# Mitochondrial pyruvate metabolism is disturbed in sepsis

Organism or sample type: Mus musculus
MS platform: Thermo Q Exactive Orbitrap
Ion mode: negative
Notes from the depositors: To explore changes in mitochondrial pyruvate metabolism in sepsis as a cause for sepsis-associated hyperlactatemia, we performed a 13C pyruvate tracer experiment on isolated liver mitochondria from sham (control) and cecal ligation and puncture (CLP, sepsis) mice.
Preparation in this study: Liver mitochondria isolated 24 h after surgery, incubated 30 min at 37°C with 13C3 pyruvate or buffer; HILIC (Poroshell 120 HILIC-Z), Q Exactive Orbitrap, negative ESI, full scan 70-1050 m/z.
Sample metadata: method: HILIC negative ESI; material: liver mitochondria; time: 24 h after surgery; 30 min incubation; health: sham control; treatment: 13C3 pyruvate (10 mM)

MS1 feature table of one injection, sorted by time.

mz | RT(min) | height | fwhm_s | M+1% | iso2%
362.048 | 11.47 | 1.4e6 | 18 | - | -
347.037 | 11.48 | 2.6e6 | 17 | 11 | -
155.002 | 11.51 | 9.1e6 | 33 | - | -
117.929 | 11.51 | 2.8e6 | 144 | - | -
166.087 | 11.51 | 2.6e6 | 1079 | - | -
142.051 | 11.51 | 1.6e6 | 93 | - | -
114.934 | 11.51 | 1.2e6 | 133 | - | -
160.893 | 11.51 | 7.7e5 | 161 | - | -
118.927 | 11.51 | 7.3e5 | 137 | - | -
88.004 | 11.51 | 6.3e5 | 88 | - | -
240.870 | 11.51 | 4.8e5 | 101 | - | -
130.944 | 11.52 | 1.2e7 | 12 | 1 | -
119.035 | 11.52 | 5.2e6 | 93 | - | -
223.019 | 11.52 | 1.0e6 | 96 | - | -
172.958 | 11.55 | 3.6e6 | 79 | - | -
116.921 | 11.55 | 3.3e6 | 423 | - | -
176.909 | 11.55 | 4.8e5 | 163 | - | -
188.092 | 11.56 | 2.0e6 | 136 | - | -
300.126 | 11.57 | 6.2e5 | 89 | - | -
147.030 | 11.57 | 5.4e5 | 48 | - | -
99.009 | 11.58 | 2.7e6 | 76 | - | -
130.944 | 11.59 | 1.2e7 | 6 | - | -
229.155 | 11.60 | 8.8e6 | 27 | 12 | -
213.037 | 11.60 | 7.4e5 | 57 | - | -
154.947 | 11.60 | 7.4e5 | 70 | - | -
166.062 | 11.63 | 7.3e5 | 17 | - | -
155.035 | 11.69 | 7.6e5 | 5 | - | -
100.933 | 11.70 | 8.5e6 | 317 | - | -
203.056 | 11.70 | 2.6e6 | 72 | - | -
103.040 | 11.73 | 1.5e7 | 6 | - | -
156.066 | 11.75 | 1.4e6 | 58 | - | -
160.061 | 11.75 | 1.2e6 | 84 | - | -
186.973 | 11.75 | 7.2e5 | 69 | - | -
155.035 | 11.76 | 7.4e5 | 18 | - | -
232.978 | 11.76 | 5.3e5 | 72 | - | -
117.056 | 11.77 | 6.2e6 | 51 | 6 | -
130.944 | 11.78 | 1.2e7 | 17 | - | -
103.040 | 11.79 | 1.5e7 | 5 | - | -
184.061 | 11.80 | 3.7e6 | 31 | 8 | -
259.129 | 11.82 | 3.7e6 | 21 | 12 | -
352.156 | 11.83 | 5.3e6 | 99 | - | -
114.020 | 11.83 | 6.9e5 | 138 | - | -
103.040 | 11.88 | 1.5e7 | 9 | - | -
183.027 | 11.88 | 3.5e6 | 61 | - | -
200.165 | 11.89 | 2.0e6 | 95 | 13 | -
211.022 | 11.89 | 6.0e5 | 60 | - | -
390.230 | 11.90 | 8.3e5 | 85 | - | -
214.032 | 11.90 | 7.5e5 | 57 | - | -
353.160 | 11.92 | 7.0e5 | 100 | - | -
130.944 | 11.94 | 1.1e7 | 6 | 1 | -
89.015 | 11.94 | 1.1e6 | 10 | - | -
185.045 | 11.96 | 9.1e5 | 61 | - | -
218.103 | 11.98 | 1.5e7 | 19 | 10 | -
129.056 | 11.98 | 5.7e6 | 10 | 8 | -
170.082 | 11.98 | 2.8e6 | 157 | - | -
116.035 | 11.98 | 9.5e5 | 105 | - | -
155.002 | 11.99 | 7.9e6 | 128 | - | -
129.056 | 12.03 | 6.2e6 | 16 | - | -
103.031 | 12.06 | 1.8e6 | 16 | 7 | -
105.038 | 12.07 | 1.3e6 | 17 | - | -
123.045 | 12.07 | 6.9e5 | 48 | - | -
111.045 | 12.07 | 5.2e5 | 114 | - | -
233.102 | 12.08 | 5.5e5 | 46 | - | -
212.074 | 12.09 | 1.1e7 | 57 | - | -
261.127 | 12.10 | 1.8e6 | 22 | 13 | -
218.139 | 12.11 | 6.6e6 | 87 | - | -
147.030 | 12.11 | 4.9e5 | 3 | - | -
161.045 | 12.12 | 5.1e6 | 103 | - | -
87.009 | 12.13 | 1.3e7 | 4 | - | -
171.066 | 12.13 | 2.5e6 | 140 | - | -
195.060 | 12.16 | 1.0e6 | 16 | - | -
89.015 | 12.17 | 8.7e5 | 67 | - | -
101.023 | 12.18 | 1.8e6 | 2 | - | -
115.919 | 12.18 | 7.6e5 | 2 | - | -
220.082 | 12.23 | 1.0e6 | 44 | - | -
130.944 | 12.24 | 1.2e7 | 16 | - | -
75.009 | 12.24 | 4.5e6 | 6 | - | -
234.097 | 12.24 | 2.2e6 | 47 | 12 | -
203.075 | 12.24 | 2.1e6 | 43 | 11 | -
147.066 | 12.24 | 1.6e6 | 76 | - | -
99.045 | 12.24 | 1.1e6 | 76 | - | -
147.030 | 12.24 | 5.5e5 | 10 | - | -
218.139 | 12.25 | 6.6e6 | 6 | - | -
187.061 | 12.27 | 3.1e6 | 66 | - | -
225.037 | 12.27 | 6.9e5 | 20 | - | -
90.020 | 12.28 | 8.4e5 | 2 | - | -
280.157 | 12.31 | 6.1e5 | 42 | - | -
130.944 | 12.33 | 1.2e7 | 3 | - | -
212.074 | 12.33 | 1.1e7 | 4 | - | -
130.944 | 12.38 | 1.2e7 | 6 | - | -
379.134 | 12.39 | 1.2e7 | 7 | - | -
75.009 | 12.39 | 4.2e6 | 178 | - | -
346.042 | 12.39 | 4.7e5 | 9 | - | -
212.074 | 12.40 | 1.0e7 | 5 | - | -
134.895 | 12.40 | 6.2e5 | 12 | - | -
581.285 | 12.40 | 4.9e5 | 27 | - | -
715.099 | 12.41 | 1.1e6 | 17 | - | -
693.117 | 12.42 | 7.1e6 | 14 | 21 | 5
445.980 | 12.42 | 6.2e5 | 15 | - | -
444.031 | 12.42 | 6.0e5 | 21 | - | -
428.057 | 12.44 | 2.4e6 | 23 | 12 | -
347.051 | 12.44 | 1.5e6 | 16 | - | -
218.139 | 12.46 | 7.2e6 | 94 | - | -
147.030 | 12.46 | 6.3e5 | 11 | - | -
103.040 | 12.47 | 1.0e7 | 150 | - | -
212.074 | 12.48 | 1.1e7 | 4 | - | -
163.034 | 12.50 | 4.8e5 | 38 | - | -
268.094 | 12.51 | 5.2e5 | 36 | - | -
154.014 | 12.53 | 2.4e6 | 21 | - | -
130.944 | 12.57 | 1.1e7 | 25 | 1 | -
219.142 | 12.57 | 7.9e5 | 145 | - | -
118.041 | 12.57 | 6.0e5 | 19 | - | -
202.072 | 12.58 | 8.2e6 | 16 | - | -
181.050 | 12.58 | 7.1e5 | 20 | - | -
189.076 | 12.59 | 1.6e6 | 68 | - | -
112.040 | 12.59 | 5.0e5 | 216 | - | -
211.065 | 12.62 | 1.8e6 | 18 | 7 | -
212.056 | 12.62 | 5.0e5 | 52 | - | -
209.059 | 12.64 | 7.1e5 | 20 | - | -
138.056 | 12.65 | 6.7e5 | 17 | - | -
353.160 | 12.65 | 5.1e5 | 25 | - | -
212.074 | 12.68 | 1.3e7 | 11 | - | -
186.077 | 12.68 | 1.3e6 | 175 | - | -
113.022 | 12.70 | 7.8e5 | 98 | - | -
154.947 | 12.72 | 5.2e5 | 27 | - | -
316.138 | 12.73 | 5.7e5 | 28 | - | -
210.077 | 12.73 | 5.2e5 | 35 | - | -
113.024 | 12.77 | 4.1e6 | 183 | - | -
169.048 | 12.77 | 2.7e6 | 28 | 6 | -
144.066 | 12.77 | 2.7e6 | 151 | 6 | -
141.056 | 12.77 | 2.5e6 | 141 | - | -
94.981 | 12.77 | 2.5e6 | 141 | - | -
114.092 | 12.77 | 2.1e6 | 66 | - | -
150.076 | 12.77 | 1.6e6 | 16 | - | -
125.061 | 12.77 | 1.0e6 | 135 | - | -
157.050 | 12.77 | 9.1e5 | 117 | - | -
171.030 | 12.77 | 4.7e5 | 28 | - | -
198.077 | 12.78 | 8.7e5 | 58 | - | -
227.041 | 12.78 | 5.7e5 | 106 | - | -
152.072 | 12.78 | 4.8e5 | 151 | - | -
212.074 | 12.80 | 1.2e7 | 4 | - | -
230.175 | 12.81 | 7.4e5 | 104 | - | -
115.004 | 12.82 | 1.2e6 | 38 | - | -
135.045 | 12.82 | 4.9e5 | 37 | - | -
228.087 | 12.82 | 4.6e5 | 44 | - | -
117.019 | 12.85 | 5.0e6 | 23 | - | -
302.159 | 12.85 | 7.7e5 | 88 | - | -
432.046 | 12.86 | 1.2e6 | 68 | - | -
212.074 | 12.88 | 1.2e7 | 6 | - | -
304.095 | 12.88 | 7.3e5 | 18 | - | -
130.944 | 12.93 | 8.9e6 | 2 | - | -
88.048 | 12.93 | 8.2e6 | 71 | 10 | -
212.074 | 12.94 | 1.2e7 | 2 | - | -
212.074 | 12.97 | 1.2e7 | 2 | - | -
242.139 | 12.98 | 2.2e6 | 100 | - | -
147.030 | 12.98 | 9.1e5 | 32 | - | -
212.074 | 13.06 | 1.3e7 | 5 | - | -
87.043 | 13.06 | 5.3e5 | 13 | - | -
379.120 | 13.06 | 1.6e6 | 9 | - | -
379.117 | 13.06 | 6.9e5 | 9 | - | -
116.928 | 13.08 | 1.3e7 | 5 | - | -
130.944 | 13.08 | 8.2e6 | 5 | - | -
117.019 | 13.08 | 5.2e6 | 13 | - | -
612.349 | 13.10 | 8.5e5 | 25 | - | -
379.121 | 13.12 | 2.2e6 | 7 | - | -
101.024 | 13.13 | 1.5e7 | 6 | - | -
212.074 | 13.13 | 1.3e7 | 6 | - | -
127.040 | 13.14 | 3.4e6 | 78 | 8 | -
147.030 | 13.15 | 1.1e6 | 10 | - | -
169.050 | 13.16 | 1.5e6 | 116 | 12 | -
130.944 | 13.19 | 7.9e6 | 9 | - | -
117.019 | 13.19 | 7.3e6 | 6 | - | -
189.064 | 13.19 | 6.1e6 | 20 | 12 | -
379.146 | 13.19 | 2.3e6 | 26 | - | -
167.069 | 13.19 | 6.3e5 | 15 | - | -
402.119 | 13.20 | 2.2e6 | 29 | 14 | -
578.329 | 13.20 | 1.1e6 | 37 | 32 | -
94.786 | 13.21 | 5.1e5 | 22 | - | -
147.030 | 13.22 | 1.2e6 | 3 | - | -
401.116 | 13.23 | 1.3e7 | 30 | - | -
380.132 | 13.23 | 2.3e6 | 25 | - | -
781.258 | 13.23 | 1.2e6 | 20 | 36 | -
759.276 | 13.23 | 6.6e5 | 15 | - | -
803.240 | 13.23 | 5.2e5 | 27 | 38 | -
479.060 | 13.24 | 2.2e6 | 20 | 16 | -
147.030 | 13.25 | 1.4e6 | 3 | - | -
379.144 | 13.26 | 1.6e6 | 25 | - | -
382.141 | 13.26 | 9.9e5 | 25 | - | -
611.144 | 13.27 | 1.1e6 | 21 | - | -
436.052 | 13.27 | 7.0e5 | 24 | - | -
99.009 | 13.28 | 1.3e6 | 8 | - | -
130.944 | 13.32 | 8.3e6 | 5 | - | -
103.004 | 13.32 | 3.6e6 | 22 | - | -
147.030 | 13.33 | 1.8e6 | 3 | - | -
379.123 | 13.34 | 1.4e6 | 5 | - | -
212.074 | 13.35 | 1.4e7 | 7 | - | -
150.056 | 13.35 | 1.1e6 | 195 | - | -
116.928 | 13.36 | 1.3e7 | 11 | - | -
120.029 | 13.36 | 1.3e7 | 7 | - | -
115.040 | 13.37 | 9.0e6 | 18 | - | -
